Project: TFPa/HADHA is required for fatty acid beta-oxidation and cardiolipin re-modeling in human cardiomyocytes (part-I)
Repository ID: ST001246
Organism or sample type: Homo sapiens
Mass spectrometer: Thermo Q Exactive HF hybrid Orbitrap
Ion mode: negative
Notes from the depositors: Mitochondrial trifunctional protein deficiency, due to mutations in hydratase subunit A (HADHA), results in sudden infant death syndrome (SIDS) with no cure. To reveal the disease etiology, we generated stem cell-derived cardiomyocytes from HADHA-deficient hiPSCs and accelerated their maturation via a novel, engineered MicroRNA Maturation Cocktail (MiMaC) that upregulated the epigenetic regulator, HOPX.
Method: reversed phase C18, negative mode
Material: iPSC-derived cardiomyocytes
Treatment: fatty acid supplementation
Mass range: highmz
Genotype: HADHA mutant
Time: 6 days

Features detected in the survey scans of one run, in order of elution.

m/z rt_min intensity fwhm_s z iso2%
1430.015 9.43 5.3e5 6 1 41
1453.000 9.43 1.9e5 6 - -
1478.012 9.45 2.4e5 6 1 -
1456.030 9.45 6.1e5 6 1 42
1482.045 9.48 1.4e5 8 1 43
1264.029 11.91 1.4e5 3 1 45
1222.914 12.03 2.5e5 11 1 60
1262.012 12.04 2.1e5 2 1 49
1205.888 12.14 2.3e5 10 1 65
1304.168 12.14 9.5e5 2 1 52
1290.152 12.14 4.5e5 2 1 51
1280.124 12.14 4.4e5 2 1 74
1247.933 12.14 3.6e5 13 - -
1258.055 12.14 3.3e5 17 - -
1249.936 12.14 2.9e5 13 1 24
1294.951 12.14 1.4e5 13 1 -
1248.936 12.15 3.8e5 13 - -
1259.056 12.15 1.6e5 14 - -
1336.999 12.15 1.4e5 12 1 70
1326.189 12.17 1.7e5 2 1 49
1372.230 12.20 2.7e6 2 1 59
1358.214 12.20 1.3e6 2 1 57
1348.186 12.20 1.1e6 2 1 82
1376.217 12.20 2.1e5 2 1 13
1432.100 12.25 1.7e5 20 - -
1370.137 12.26 1.1e6 20 - -
1372.140 12.26 8.0e5 20 1 -
1440.294 12.26 2.0e6 2 1 63
1426.278 12.26 9.5e5 2 1 60
1416.249 12.26 7.1e5 2 1 91
1328.090 12.27 5.9e5 18 1 78
1257.053 12.27 5.6e5 14 - -
1371.139 12.28 1.2e6 20 - -
1256.051 12.28 5.8e5 16 - -
1331.094 12.28 2.4e5 18 - -
1484.224 12.28 2.0e5 25 1 96
1430.096 12.28 1.8e5 20 - -
1374.143 12.28 1.8e5 20 - -
1409.117 12.28 1.6e5 9 - -
1443.179 12.29 2.3e5 23 1 -
1406.108 12.29 2.3e5 14 1 92
1431.099 12.29 2.1e5 20 - -
1292.028 12.29 1.7e5 12 1 92
1365.074 12.29 1.4e5 11 1 61
1485.317 12.30 1.8e5 2 1 -
1511.365 12.30 1.3e5 2 - -
1508.356 12.31 4.6e5 2 1 69
1494.340 12.31 2.2e5 2 1 -
1484.314 12.31 1.6e5 2 - -
1442.177 12.33 1.9e5 25 - -
1553.306 12.39 2.2e5 20 - -
1552.304 12.42 1.8e5 23 - -
1554.307 12.42 1.7e5 20 1 27
1208.300 12.44 5.1e5 4 1 41
1222.315 12.46 5.2e5 3 1 43
1250.346 12.46 4.5e5 3 1 45
1236.330 12.46 2.2e5 4 1 49
1264.361 12.50 4.7e5 3 1 46
1278.377 12.50 2.0e5 3 1 48
1292.392 12.51 4.2e5 3 1 50
1306.408 12.52 4.1e5 3 1 51
1348.455 12.54 3.0e5 4 - -
1334.439 12.54 2.8e5 4 1 54
1320.424 12.54 1.3e5 4 1 56
1349.458 12.55 3.1e5 4 1 17
1390.501 12.59 2.7e5 4 1 56
1376.486 12.59 2.5e5 4 1 54
1432.549 12.61 1.9e5 4 - -
1418.534 12.61 1.9e5 4 1 58
1434.556 12.62 1.3e5 4 1 -
1433.552 12.63 2.2e5 4 - -
1460.580 12.64 1.4e5 5 1 -
1474.596 12.64 1.3e5 4 1 63
